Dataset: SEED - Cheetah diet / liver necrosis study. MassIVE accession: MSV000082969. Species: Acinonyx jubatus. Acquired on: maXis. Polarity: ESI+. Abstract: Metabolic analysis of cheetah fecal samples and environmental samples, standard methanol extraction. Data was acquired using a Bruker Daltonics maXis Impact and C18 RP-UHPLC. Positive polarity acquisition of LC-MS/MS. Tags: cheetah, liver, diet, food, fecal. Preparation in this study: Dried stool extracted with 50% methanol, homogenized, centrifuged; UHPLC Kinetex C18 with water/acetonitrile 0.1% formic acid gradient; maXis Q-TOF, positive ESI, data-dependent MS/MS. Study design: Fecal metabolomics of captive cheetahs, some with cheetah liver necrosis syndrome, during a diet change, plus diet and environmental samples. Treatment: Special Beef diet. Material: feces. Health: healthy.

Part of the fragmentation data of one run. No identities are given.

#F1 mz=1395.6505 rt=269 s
97.0289|1
103.0390|4
109.0285|6
127.0397|15
141.0194|4
145.0509|4
159.0304|2
163.0620|8
169.0515|28
170.0546|2
177.0406|1
177.1653|1
187.0626|10
189.1668|1
203.1809|1
211.0619|5
219.1778|1
229.0732|48
230.0772|5
289.0942|100
290.0975|13
291.0995|2
321.0851|2
381.3217|2
421.3504|8
422.3547|3
439.3614|15
440.3651|5
441.3687|1
457.3720|12
458.3738|4
597.3817|2
615.3889|3
616.3974|1
633.4040|2

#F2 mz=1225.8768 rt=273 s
337.2565|3
355.2668|64
356.2702|16
357.2727|2
371.2625|1
373.2776|100
374.2806|26
375.2835|4
389.2744|1
391.2877|15
392.2916|4
407.2849|2
781.5607|1
799.5765|5
800.5789|2
817.5879|5
818.5890|3

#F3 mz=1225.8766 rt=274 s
109.0309|3
171.1190|1
229.0733|1
289.0936|2
337.2753|2
338.2656|1
353.2489|4
355.2668|41
356.2700|15
371.2619|8
372.2604|2
373.2772|100
374.2809|25
375.2825|5
377.2727|2
389.2733|16
390.2800|3
391.2888|11
392.2928|4
407.2830|15
408.2809|4
409.2962|1
431.2721|2
467.2379|1
589.3090|1
614.3350|1
797.5543|1
799.5757|4
815.5703|1
816.5858|1
817.5881|3
951.4200|1

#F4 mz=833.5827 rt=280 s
121.1023|4
131.0879|4
199.1498|7
229.1582|5
235.1721|4
243.1776|4
245.1593|5
247.1763|4
261.1860|4
271.1739|7
277.2166|5
299.2001|3
319.2452|4
335.2363|12
336.2421|4
351.2322|5
353.2517|89
354.2528|29
355.2657|36
356.2682|10
369.2376|10
371.2613|89
372.2646|22
373.2766|100
374.2823|24
375.2787|3
387.2576|16
388.2638|5
389.2716|83
390.2747|17
391.2805|7
427.2509|8
428.2530|4
429.2684|4
431.2790|18
463.2474|4

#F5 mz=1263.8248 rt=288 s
355.2672|2
373.2768|1
465.2584|1
853.5217|4
854.5261|2
855.5358|100
856.5389|57
857.5385|17
858.5313|4
859.5207|1
860.5315|1

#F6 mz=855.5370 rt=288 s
355.2658|4
373.2805|1
431.2862|1
445.2584|9
446.2034|1
446.2629|2
447.2761|100
448.2800|26
449.2787|4
450.2870|1
465.2548|5
466.2580|1
483.2684|7
837.5430|2
853.5084|2
855.5347|60

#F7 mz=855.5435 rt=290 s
253.1982|3
271.1759|4
271.2086|6
317.2291|3
335.2473|5
353.2509|16
354.2571|6
355.2672|3
356.2774|3
357.2825|4
371.2619|11
381.3249|3
389.2716|7
395.2980|27
396.3029|5
413.3097|20
414.3113|6
429.2644|7
431.3265|3
433.2438|3
434.2341|3
445.2431|14
446.2379|9
447.2753|100
448.2780|27
449.2720|4
450.2186|3
451.2411|5
452.3434|4
463.2423|3
464.2424|4
481.2520|10
482.2469|5
851.5104|7
852.5070|23
853.5135|12

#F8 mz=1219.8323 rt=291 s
245.1573|3
271.1732|6
272.1766|1
317.2314|2
335.2412|15
336.2449|4
353.2521|82
354.2555|21
355.2626|5
371.2627|42
372.2661|11
373.2731|3
389.2733|100
390.2766|26
391.2802|4
407.2837|10
408.2868|2
795.5466|7
796.5497|4
797.5554|1
813.5571|33
814.5606|17
815.5642|5

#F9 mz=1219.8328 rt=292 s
245.1576|2
271.1732|6
272.1765|1
317.2303|1
335.2412|15
336.2444|3
353.2521|80
354.2556|21
355.2612|4
371.2627|44
372.2662|11
373.2730|3
389.2732|100
390.2767|26
391.2801|4
407.2839|37
408.2874|9
409.2911|2
795.5461|5
796.5505|3
813.5570|27
814.5600|14
815.5648|4

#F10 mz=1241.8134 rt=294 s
353.2542|1
354.2559|2
371.2613|2
372.2734|2
389.2740|3
390.2763|3
407.2842|7
408.2875|4
409.2905|2
424.3107|2
425.3158|3
427.2497|3
429.2652|100
430.2693|27
431.2693|5
447.2766|5
629.3987|2
629.9005|1
835.5357|19
836.5429|11
837.5471|3

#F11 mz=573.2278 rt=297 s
166.0887|16
167.0907|3
180.1032|1
283.0620|20
284.0710|4
291.1722|3
388.1315|1
395.2253|1
402.1378|1
413.2083|2
413.2452|2
430.1279|1
448.1429|100
449.1466|26
450.1483|6
451.1534|2
538.2571|2
552.2603|1
571.2614|3

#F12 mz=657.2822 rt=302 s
97.0269|10
109.0295|12
115.0362|7
127.0418|14
145.0499|9
169.0505|22
173.1367|6
201.0108|9
201.1679|10
213.0113|8
233.0333|7
239.0496|8
243.0180|7
249.1858|6
251.0569|6
260.0614|8
261.0291|8
279.0414|16
285.0285|11
327.0442|11
335.0332|18
361.0793|16
377.0442|8
459.0865|9
477.0954|7
479.2304|20
479.7379|10
488.2401|23
488.7464|20
519.1038|7
537.1212|8
573.3603|7
596.3029|15
597.2980|7
655.2817|100
657.2894|8

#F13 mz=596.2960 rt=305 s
126.0580|2
144.0648|3
165.0938|2
168.0668|2
180.1046|2
186.0795|4
204.0888|10
493.2273|2
576.2695|2
578.2868|7
579.2841|4
581.2796|2
594.2186|2
594.2824|32
596.2971|100

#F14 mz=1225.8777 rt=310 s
337.2566|2
355.2674|60
356.2707|16
357.2743|2
373.2780|100
374.2813|28
375.2843|4
391.2886|8
392.2917|2
781.5669|3
782.5707|1
799.5773|9
800.5806|5
801.5839|1
817.5875|29
818.5911|15
819.5940|4

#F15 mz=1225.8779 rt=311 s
337.2567|2
355.2674|60
356.2707|16
357.2738|2
373.2780|100
374.2813|28
375.2843|4
391.2883|8
392.2918|2
781.5667|3
782.5707|2
799.5770|9
800.5808|5
801.5842|1
817.5875|29
818.5909|15
819.5942|4

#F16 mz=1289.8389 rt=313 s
337.2574|1
355.2672|57
356.2708|14
357.2802|6
358.2843|1
373.2775|100
374.2809|26
375.2847|4
391.2880|8
392.2932|2
431.2804|1
781.5643|2
782.5665|1
783.5804|2
799.5757|7
800.5822|3
801.5872|2
817.5878|25
818.5905|13
819.5937|4

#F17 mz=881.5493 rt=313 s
213.1672|1
245.1561|2
319.2445|1
321.2625|1
337.2562|4
339.2712|4
340.2753|1
355.2668|100
356.2707|25
357.2821|49
358.2858|13
359.2902|2
373.2775|66
374.2799|17
375.2875|4
391.2885|3
783.5875|1
801.5922|1

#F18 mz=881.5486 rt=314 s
131.0850|1
147.1169|1
159.1162|1
161.1327|1
189.1641|2
199.1510|1
215.1814|3
235.1719|1
241.1991|1
245.1581|4
319.2441|2
321.2639|1
337.2551|5
339.2698|5
355.2658|100
356.2690|31
357.2822|59
358.2862|14
359.2909|3
371.2595|1
372.2620|1
373.2116|1
373.2771|70
374.2798|20
375.2841|3
391.2829|3
392.2910|2
431.2795|1
473.3290|1
783.5807|2
784.5923|1
802.5854|1

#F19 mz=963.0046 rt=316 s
71.0485|8
85.0280|17
109.0993|7
129.0558|36
147.0664|24
161.1359|11
203.1812|7
204.1842|7
215.1817|10
217.1981|13
229.1966|11
233.1949|8
331.1006|15
423.3647|37
424.3723|12
441.3755|38
442.3878|10
445.1330|12
481.0956|9
489.1224|8
491.2481|22
491.7526|13
500.2482|40
500.7565|21
501.2463|8
507.1360|100
508.1397|13
523.0963|10
541.1143|10
651.7827|7
691.3731|8
721.4312|8
733.3168|13
733.8214|12
835.4202|18
853.4276|10

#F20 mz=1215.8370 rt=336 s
805.5334|2
819.5139|4
820.5145|3
821.5259|58
822.5309|31
823.5419|100
824.5455|52
825.5478|14
826.5469|4
827.5353|3
1215.8351|2

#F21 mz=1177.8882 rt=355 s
339.2710|6
340.2744|2
357.2815|100
358.2848|26
359.2878|4
375.2918|21
376.2952|6
393.3026|3
767.5832|4
768.5872|2
785.5936|19
786.5983|10
787.6014|3

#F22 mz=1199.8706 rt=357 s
357.2820|2
413.2697|3
415.2848|100
416.2882|26
417.2915|4
433.2954|12
434.2986|3
608.4214|2
608.9235|2
807.5765|18
808.5798|10
809.5832|3

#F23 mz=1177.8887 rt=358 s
189.1652|1
195.1395|2
215.1810|2
229.1971|1
243.2129|2
321.2601|2
339.2708|13
340.2739|4
357.2815|100
357.8186|2
358.0389|1
358.2847|52
359.2879|7
375.2917|34
376.2949|9
377.2984|1
393.3022|4
394.3059|1
767.5839|5
768.5870|3
785.5947|25
786.5977|14
787.6011|4

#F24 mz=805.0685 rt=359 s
339.2722|2
355.2648|1
357.2812|32
358.2843|9
359.2868|1
375.2902|1
410.3261|1
411.2676|1
412.2749|2
413.2684|36
414.2722|11
415.2840|100
416.2873|19
417.2900|2
431.2483|2
433.2940|12
434.2988|2
449.2600|2
599.4159|1
608.4202|6
608.9208|5
609.4240|2

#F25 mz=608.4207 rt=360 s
135.1179|5
147.1187|3
149.1331|3
161.1337|3
163.1491|2
175.1492|3
195.1387|3
201.1646|3
215.1814|5
221.1546|3
243.2147|3
247.1712|4
261.1862|4
275.2018|2
321.2604|3
339.2706|4
357.2812|100
358.2840|28
359.2864|4
395.2283|3
402.2646|4
410.2609|2
412.2739|4
413.2382|8
414.2422|3
429.2371|12
430.2354|4
431.2491|31
432.2544|9
447.2437|14
448.2476|4
449.2598|30
450.2635|8
465.2550|2
467.2714|10
468.2770|3

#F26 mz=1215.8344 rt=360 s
357.2819|1
429.2347|1
431.2574|7
432.2603|2
447.2438|2
449.2591|3
467.2687|1
627.3893|1
819.5144|1
821.5261|17
822.5292|9
823.5415|100
824.5445|48
825.5475|15
826.5488|3
827.5356|2

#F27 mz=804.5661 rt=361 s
355.2653|4
356.2704|2
357.2812|25
358.2847|7
373.2747|2
374.2836|1
375.2884|2
408.3118|2
409.3207|1
410.2615|1
411.2681|2
411.7682|1
412.2758|1
413.2686|93
414.2723|24
415.2838|100
416.2870|17
417.2932|2
429.2334|1
431.2535|1
433.2950|12
434.2957|2
447.2467|2
449.2606|2
608.4222|2
608.9191|2

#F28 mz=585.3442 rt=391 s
105.0721|2
110.1056|2
133.1027|2
145.1015|6
149.0980|2
149.1327|3
159.1190|5
167.1038|3
177.0544|3
181.1236|3
197.1349|2
209.1358|3
209.1588|2
213.1644|5
225.1665|2
227.1443|4
227.1854|2
241.1931|2
245.1553|11
247.1719|4
259.1719|7
261.1913|4
319.2416|6
337.2569|7
355.2643|100
356.2681|24
357.2687|8
373.2740|4
374.2841|2
558.0130|4

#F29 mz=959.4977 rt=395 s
485.1320|4
959.4947|100

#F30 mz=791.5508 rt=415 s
359.2901|5
397.2419|8
398.2408|6
415.2529|49
416.2584|11
433.2635|61
434.2721|10
451.2745|100
452.2829|19
791.5447|39

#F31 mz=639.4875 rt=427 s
321.2112|18
322.2144|4
337.1070|1
337.2402|1
339.2223|72
340.2247|16
341.2233|5
343.2197|2
345.2354|1
357.2335|100
358.2367|16
359.2386|3
361.2272|1
375.2451|36
376.2470|5
377.2483|2
379.2393|1
639.4861|25

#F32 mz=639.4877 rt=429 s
321.2097|19
339.2221|89
340.2251|22
341.2258|3
343.2153|2
357.2328|100
358.2383|24
375.2425|38
376.2488|7
639.4846|28

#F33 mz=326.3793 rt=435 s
186.2213|18
326.3795|100

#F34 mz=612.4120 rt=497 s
283.2625|14
459.1245|6
506.1229|5
612.4156|100

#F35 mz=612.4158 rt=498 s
255.2325|8
283.2678|8
284.2699|5
612.4134|100

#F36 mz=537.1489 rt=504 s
73.0469|12
167.0569|8
184.8904|4
185.8903|5
207.0356|16
223.0652|45
224.0652|14
225.0441|49
226.0420|7
256.2643|14
267.0016|22
268.9855|8
281.0523|22
282.0494|19
282.2805|10
285.0118|40
286.0070|21
287.0074|11
299.0622|32
300.0636|16
309.2785|12
336.9781|4
355.0714|100
356.0689|34
357.0689|19
363.1708|5
371.1033|18
372.0988|5
373.0879|5
419.2328|4

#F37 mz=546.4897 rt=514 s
80.9490|13
528.4762|34
529.4771|19
546.4865|100

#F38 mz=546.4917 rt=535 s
528.4739|28
546.4969|100

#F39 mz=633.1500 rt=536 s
73.0477|1
91.0575|1
149.0451|2
167.0521|1
209.0352|2
223.0637|4
224.0676|7
225.0469|3
225.0642|5
226.0435|1
267.0002|2
268.0055|2
269.0059|1
282.0506|2
283.0467|2
283.2623|2
285.0099|4
287.0075|3
288.0070|1
297.0926|2
299.0598|3
300.0669|4
301.0607|5
303.0619|2
342.0233|2
343.0200|2
344.0116|2
355.0715|8
356.0745|7
357.0692|17
358.0634|5
360.0256|3
361.0229|4
371.1011|3
372.1022|2
633.1497|100

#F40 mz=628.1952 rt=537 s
73.0456|6
149.0457|8
167.0574|6
207.0343|6
223.0653|52
224.0667|9
225.0450|25
226.0468|5
267.0013|17
268.0011|6
268.9917|4
281.0514|18
282.0555|8
283.0477|4
285.0107|35
286.0075|7
287.0111|6
297.0822|4
299.0628|37
300.0676|8
301.0603|7
303.0218|4
341.0180|11
342.0226|3
343.0132|3
355.0708|100
356.0724|37
357.0687|21
359.0306|19
360.0313|9
361.0325|6
371.1003|19
372.1007|6
373.0992|5
429.0902|8
431.0898|3
